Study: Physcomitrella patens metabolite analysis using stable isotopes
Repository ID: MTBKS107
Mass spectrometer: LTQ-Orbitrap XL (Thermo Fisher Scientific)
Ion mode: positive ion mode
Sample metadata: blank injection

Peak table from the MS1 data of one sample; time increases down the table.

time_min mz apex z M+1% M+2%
52.15 684.541 1.0e4 - - -
52.15 632.364 1.0e4 - - -
52.15 628.442 1.0e4 - - -
52.15 494.260 9.9e3 - - -
52.15 600.411 9.8e3 - - -
52.15 656.473 9.7e3 - - -
52.15 574.322 9.6e3 - - -
52.15 654.494 9.6e3 - - -
52.15 188.624 9.5e3 - - -
52.15 610.344 9.5e3 - - -
52.15 646.489 9.4e3 - - -
52.15 564.302 9.3e3 - - -
52.15 480.317 9.2e3 - - -
52.15 700.499 9.1e3 - - -
52.15 516.280 9.0e3 - - -
52.15 598.344 8.8e3 - - -
52.15 634.416 8.8e3 - - -
52.15 530.296 8.7e3 - - -
52.15 758.578 8.7e3 - - -
52.15 524.343 8.5e3 - - -
52.15 718.510 8.5e3 - - -
52.15 188.634 8.4e3 - - -
52.15 484.436 8.4e3 - - -
52.15 526.286 8.4e3 - - -
52.15 678.406 8.4e3 - - -
52.15 471.246 8.2e3 - - -
52.15 514.338 7.8e3 - - -
52.15 586.395 7.8e3 - - -
52.15 646.416 7.7e3 - - -
52.15 715.591 7.7e3 - - -
52.15 586.359 7.6e3 - - -
52.15 558.328 7.6e3 - - -
52.15 646.380 7.2e3 - - -
52.20 584.452 1.3e4 - - -
52.20 714.515 1.0e4 - - -
52.20 742.547 1.0e4 - - -
52.20 532.421 9.0e3 - - -
52.24 372.329 1.1e4 - - -
52.24 624.359 8.3e3 - - -
52.24 394.353 8.1e3 - - -
52.24 732.526 7.1e3 - - -
52.29 508.275 1.4e4 - - -
52.29 570.458 1.3e4 - - -
52.33 688.198 1.3e4 - - -
52.33 626.581 1.2e4 - - -
52.33 668.610 9.9e3 - - -
52.33 514.447 8.3e3 - - -
52.33 570.546 7.9e3 - - -
52.33 670.562 7.3e3 - - -
52.33 618.458 7.0e3 - - -
52.33 592.548 6.9e3 - - -
52.38 544.312 8.7e3 - - -
52.38 596.364 8.7e3 - - -
52.42 422.290 1.1e4 - - -
52.42 938.865 8.5e3 - - -
52.42 491.361 8.1e3 - - -
52.42 731.245 6.6e3 - - -
52.46 684.505 1.1e4 - - -
52.46 534.364 9.1e3 - - -
52.46 402.285 8.9e3 - - -
52.46 660.432 8.2e3 - - -
52.46 528.302 8.0e3 - - -
52.46 632.364 7.9e3 - - -
52.46 638.375 7.8e3 - - -
52.46 474.379 7.5e3 - - -
52.46 584.416 7.0e3 - - -
52.46 760.557 6.4e3 - - -
52.51 528.245 1.3e4 - - -
52.51 578.390 8.7e3 - - -
52.51 746.542 7.2e3 - - -
52.55 540.302 9.3e3 - - -
52.55 398.239 7.8e3 - - -
52.60 606.349 1.2e4 - - -
52.60 428.374 1.0e4 - - -
52.60 618.421 9.9e3 - - -
52.60 500.322 9.1e3 - - -
52.60 558.364 8.7e3 - - -
52.60 686.557 7.2e3 - - -
52.60 726.552 6.7e3 - - -
52.60 889.233 6.5e3 - - -
52.60 698.593 6.4e3 - - -
52.60 668.546 5.8e3 - - -
52.60 680.385 5.7e3 - - -
52.64 688.463 8.8e3 - - -
52.68 311.295 1.3e4 - - -
52.68 198.411 1.0e4 - - -
52.68 702.552 8.1e3 - - -
52.68 188.635 6.6e3 - - -
52.73 732.526 7.5e3 - - -
52.73 758.541 7.5e3 - - -
52.73 499.251 7.2e3 - - -
52.73 584.328 6.9e3 - - -
52.73 726.588 6.9e3 - - -
52.73 644.437 6.9e3 - - -
52.73 716.495 6.8e3 - - -
52.73 476.358 6.4e3 - - -
52.77 440.249 7.3e3 - - -
52.77 295.152 6.3e3 - - -
52.82 279.159 1.1e4 - - -
52.82 475.353 1.1e4 - - -
52.82 712.536 9.9e3 - - -
52.82 648.395 9.3e3 - - -
52.82 422.327 7.8e3 - - -
52.82 668.176 7.5e3 - - -
52.82 632.401 6.4e3 - - -
52.86 149.023 1.0e4 - - -
52.91 371.316 8.3e3 - - -
52.91 780.226 6.3e3 - - -
52.91 750.523 6.3e3 - - -
52.95 608.364 1.3e4 - - -
52.95 686.520 1.3e4 - - -
52.95 1146.327 1.3e4 - - -
52.95 698.520 1.1e4 - - -
52.95 564.374 1.1e4 - - -
52.95 442.389 1.1e4 - - -
52.95 730.547 1.1e4 - - -
52.95 444.368 1.1e4 - - -
52.95 622.343 1.1e4 - - -
52.95 698.557 1.0e4 - - -
52.95 588.483 1.0e4 - - -
52.95 483.257 1.0e4 - - -
52.95 572.489 1.0e4 - - -
52.95 742.547 9.7e3 - - -
52.95 805.264 9.7e3 - - -
52.95 709.514 9.7e3 - - -
52.95 612.447 9.6e3 - - -
52.95 416.301 9.4e3 - - -
52.95 628.442 9.3e3 - - -
52.95 654.494 8.8e3 - - -
52.95 652.390 8.7e3 - - -
52.95 770.578 8.5e3 - - -
52.95 518.405 7.9e3 - - -
52.95 459.220 7.8e3 - - -
52.95 439.230 7.7e3 - - -
52.95 632.437 7.3e3 - - -
52.95 287.162 7.3e3 - - -
52.95 364.197 6.7e3 - - -
52.95 601.487 6.4e3 - - -
52.99 578.317 1.3e4 - - -
52.99 426.270 1.2e4 - - -
52.99 879.283 1.2e4 - - -
52.99 634.380 1.1e4 - - -
52.99 618.385 1.1e4 - - -
52.99 566.354 1.1e4 - - -
52.99 586.504 1.1e4 - - -
52.99 622.380 1.0e4 - - -
52.99 540.426 1.0e4 - - -
52.99 602.390 9.9e3 - - -
52.99 660.505 9.5e3 - - -
52.99 674.520 9.2e3 - - -
52.99 441.210 8.7e3 - - -
52.99 498.291 8.6e3 - - -
52.99 636.395 8.4e3 - - -
52.99 663.454 7.9e3 - - -
52.99 650.375 7.7e3 - - -
52.99 646.416 7.3e3 - - -
52.99 756.562 7.3e3 - - -
52.99 526.483 7.2e3 - - -
52.99 442.353 7.2e3 - - -
52.99 702.479 6.8e3 - - -
52.99 381.188 6.4e3 - - -
52.99 786.573 6.3e3 - - -
52.99 800.589 6.3e3 - - -
52.99 554.514 5.7e3 - - -
53.04 928.265 1.1e4 - - -
53.04 728.531 9.7e3 - - -
53.04 557.387 8.4e3 - - -
53.04 816.583 7.7e3 - - -
53.04 428.264 6.7e3 - - -
53.04 678.406 5.6e3 - - -
53.08 550.359 1.2e4 - - -
53.08 662.411 8.7e3 - - -
53.08 954.299 8.6e3 - - -
53.08 596.489 8.0e3 - - -
53.08 586.395 7.8e3 - - -
53.08 654.576 7.4e3 - - -
53.08 628.551 6.8e3 - - -
53.12 352.321 1.3e4 - - -
53.12 531.450 1.0e4 - - -
53.12 386.254 6.9e3 - - -
53.26 436.306 1.0e4 - - -
53.26 428.249 9.1e3 - - -
53.26 1015.301 5.8e3 - - -
53.30 732.526 7.1e3 - - -
53.30 557.293 5.3e3 - - -
53.35 355.322 7.5e3 - - -
53.39 472.436 1.0e4 - - -
53.39 556.276 6.9e3 - - -
53.44 495.441 7.6e3 - - -
53.44 540.499 7.3e3 - - -
53.48 449.360 1.2e4 - - -
53.48 542.260 1.2e4 - - -
53.48 122.096 6.8e3 - - -
53.48 502.265 5.3e3 - - -
53.53 427.245 8.9e3 - - -
53.53 512.468 8.7e3 - - -
53.53 582.509 7.0e3 - - -
53.57 580.369 1.2e4 - - -
53.57 1147.328 8.9e3 - - -
53.57 458.421 8.6e3 - - -
53.57 712.536 6.3e3 - - -
53.57 740.640 5.3e3 - - -
53.62 526.447 1.3e4 - - -
53.62 536.343 1.3e4 - - -
53.62 198.416 1.3e4 - - -
53.62 554.478 1.3e4 - - -
53.62 578.390 1.1e4 - - -
53.62 406.280 1.0e4 - - -
53.62 742.195 1.0e4 - - -
53.62 460.327 9.9e3 - - -
53.62 648.395 8.5e3 - - -
53.62 372.238 8.2e3 - - -
53.62 425.215 8.2e3 - - -
53.62 130.159 7.9e3 - - -
53.62 498.452 7.7e3 - - -
53.62 570.509 7.1e3 - - -
53.62 642.458 7.1e3 - - -
53.62 760.557 7.0e3 - - -
53.62 793.245 6.8e3 - - -
53.62 338.217 6.7e3 - - -
53.62 403.194 6.4e3 - - -
53.66 526.322 1.0e4 - - -
53.66 440.249 7.8e3 - - -
53.66 614.427 6.8e3 - - -
53.70 744.562 1.0e4 - - -
53.70 640.551 9.0e3 - - -
53.70 698.593 6.2e3 - - -
53.75 530.442 1.3e4 - - -
53.75 558.473 1.2e4 - - -
53.75 854.246 1.1e4 - - -
53.75 554.442 1.1e4 - - -
53.75 416.228 1.0e4 - - -
53.75 596.364 9.8e3 - - -
53.75 596.489 9.8e3 - - -
53.75 726.588 9.4e3 - - -
53.75 188.626 9.4e3 - - -
53.75 732.526 8.6e3 - - -
53.75 506.260 8.4e3 - - -
53.75 462.234 8.3e3 - - -
53.75 188.618 7.9e3 - - -
53.75 188.612 7.2e3 - - -
53.75 188.637 7.1e3 - - -
53.75 494.333 7.1e3 - - -
53.75 188.640 7.0e3 - - -
53.75 188.639 6.6e3 - - -
53.75 610.380 6.6e3 - - -
53.79 658.525 1.3e4 - - -
53.79 542.478 1.3e4 - - -
53.79 574.468 1.3e4 - - -
53.79 592.333 1.2e4 - - -
53.79 728.567 1.2e4 - - -
53.79 672.541 1.1e4 - - -
53.79 928.266 1.1e4 - - -
53.79 510.327 1.0e4 - - -
53.79 548.379 1.0e4 - - -
53.79 486.306 1.0e4 - - -
53.79 1026.320 1.0e4 - - -
53.79 574.322 9.5e3 - - -
53.79 472.327 9.5e3 - - -
53.79 638.375 9.4e3 - - -
53.79 396.259 9.1e3 - - -
53.79 1088.322 9.0e3 - - -
53.79 530.296 8.8e3 - - -
53.79 526.483 8.6e3 - - -
53.79 756.598 8.6e3 - - -
53.79 459.302 8.4e3 - - -
53.79 590.317 8.3e3 - - -
53.79 560.452 7.8e3 - - -
53.79 710.556 7.8e3 - - -
53.79 188.621 7.5e3 - - -
53.79 188.633 7.5e3 - - -
53.79 632.401 7.5e3 - - -
53.79 600.411 7.3e3 - - -
53.79 386.254 7.3e3 - - -
53.79 755.240 7.2e3 - - -
53.79 610.343 7.0e3 - - -
53.79 188.629 6.9e3 - - -
53.79 598.344 6.9e3 - - -
53.79 772.594 6.9e3 - - -
53.79 188.617 6.8e3 - - -
53.79 528.353 6.8e3 - - -
53.79 576.411 6.5e3 - - -
53.83 355.070 1.3e4 - - -
53.83 880.279 8.9e3 - - -
53.87 444.259 1.4e4 - - -
53.87 654.530 1.0e4 - - -
53.87 668.546 9.0e3 - - -
53.87 406.207 8.9e3 - - -
53.87 660.469 7.1e3 - - -
53.87 632.473 7.0e3 - - -
53.87 590.426 6.5e3 - - -
53.87 429.089 6.2e3 - - -
53.92 644.510 1.4e4 - - -
53.92 381.336 1.3e4 - - -
53.92 468.405 1.1e4 - - -
53.92 458.275 1.0e4 - - -
53.92 582.473 9.6e3 - - -
53.92 578.391 8.7e3 - - -
53.92 586.395 8.5e3 - - -
53.92 686.187 8.0e3 - - -
53.92 223.988 7.4e3 - - -
53.92 542.317 7.2e3 - - -
53.92 538.286 6.8e3 - - -
53.92 652.391 6.5e3 - - -
53.96 398.363 9.3e3 - - -
53.96 684.578 7.8e3 - - -
53.96 486.343 7.4e3 - - -
54.00 602.499 1.1e4 - - -
54.00 600.520 9.6e3 - - -
54.00 740.567 9.1e3 - - -
54.00 532.384 8.9e3 - - -
54.00 554.317 8.8e3 - - -
54.00 482.421 8.6e3 - - -
54.00 602.353 8.6e3 - - -
54.00 355.322 8.2e3 - - -
54.00 618.458 8.0e3 - - -
54.00 658.453 7.3e3 - - -
54.00 402.212 6.7e3 - - -
54.00 386.217 6.6e3 - - -
54.00 398.239 6.1e3 - - -
54.00 642.458 5.8e3 - - -
54.00 652.587 5.7e3 - - -
54.05 606.385 9.6e3 - - -
54.05 641.572 9.2e3 - - -
54.05 688.536 7.3e3 - - -
54.09 620.364 1.4e4 - - -
54.09 460.254 1.2e4 - - -
54.09 805.264 1.1e4 - - -
54.09 364.197 8.8e3 - - -
54.09 420.296 8.7e3 - - -
54.09 632.364 8.2e3 - - -
54.09 500.358 7.9e3 - - -
54.09 726.552 7.8e3 - - -
54.09 494.260 7.6e3 - - -
54.09 497.236 7.2e3 - - -
54.09 541.299 7.0e3 - - -
54.14 538.322 1.3e4 - - -
54.14 716.567 7.0e3 - - -
54.18 145.985 1.4e4 - - -
54.18 700.572 9.6e3 - - -
54.18 614.535 7.5e3 - - -
54.18 574.395 7.4e3 - - -
54.18 394.207 6.6e3 - - -
54.18 516.280 6.5e3 - - -
54.23 626.571 5.4e3 - - -
54.27 626.499 1.3e4 - - -
54.27 436.291 1.2e4 - - -
54.27 582.348 1.0e4 - - -
54.27 646.380 9.7e3 - - -
54.27 540.302 9.6e3 - - -
54.27 712.609 9.1e3 - - -
54.27 540.499 8.8e3 - - -
54.27 662.375 8.7e3 - - -
54.27 660.505 8.7e3 - - -
54.27 440.249 8.4e3 - - -
54.27 610.504 8.2e3 - - -
54.27 702.552 8.2e3 - - -
54.27 646.416 8.2e3 - - -
54.27 702.515 7.8e3 - - -
54.27 1160.343 7.7e3 - - -
54.27 523.288 7.6e3 - - -
54.27 465.289 7.2e3 - - -
54.27 486.291 7.0e3 - - -
54.27 381.188 6.9e3 - - -
54.27 770.578 6.7e3 - - -
54.27 530.296 6.5e3 - - -
54.27 550.286 6.2e3 - - -
54.27 806.260 6.0e3 - - -
54.36 410.275 1.2e4 - - -
54.36 684.541 1.1e4 - - -
54.36 560.379 9.0e3 - - -
54.36 544.312 8.5e3 - - -
54.36 443.225 8.4e3 - - -
54.36 130.159 7.6e3 - - -
54.36 588.338 7.5e3 - - -
54.36 656.473 7.4e3 - - -
54.36 396.223 7.3e3 - - -
54.36 415.194 7.1e3 - - -
54.36 662.411 6.7e3 - - -
54.36 628.442 6.5e3 - - -
54.40 953.302 1.2e4 - - -
54.40 366.212 1.2e4 - - -
54.40 686.557 1.1e4 - - -
54.40 626.536 1.1e4 - - -
54.40 540.338 9.0e3 - - -
54.40 638.375 8.2e3 - - -
54.40 552.302 7.9e3 - - -
54.40 560.306 7.6e3 - - -
54.40 1148.326 7.3e3 - - -
54.40 352.197 7.3e3 - - -
54.40 688.536 7.0e3 - - -
54.40 556.333 7.0e3 - - -
54.40 432.223 6.8e3 - - -
54.40 638.608 6.7e3 - - -
54.40 640.478 6.7e3 - - -
54.40 521.315 6.5e3 - - -
54.40 562.395 6.3e3 - - -
54.40 514.337 6.2e3 - - -
54.45 198.421 1.3e4 - - -
54.45 808.652 8.6e3 - - -
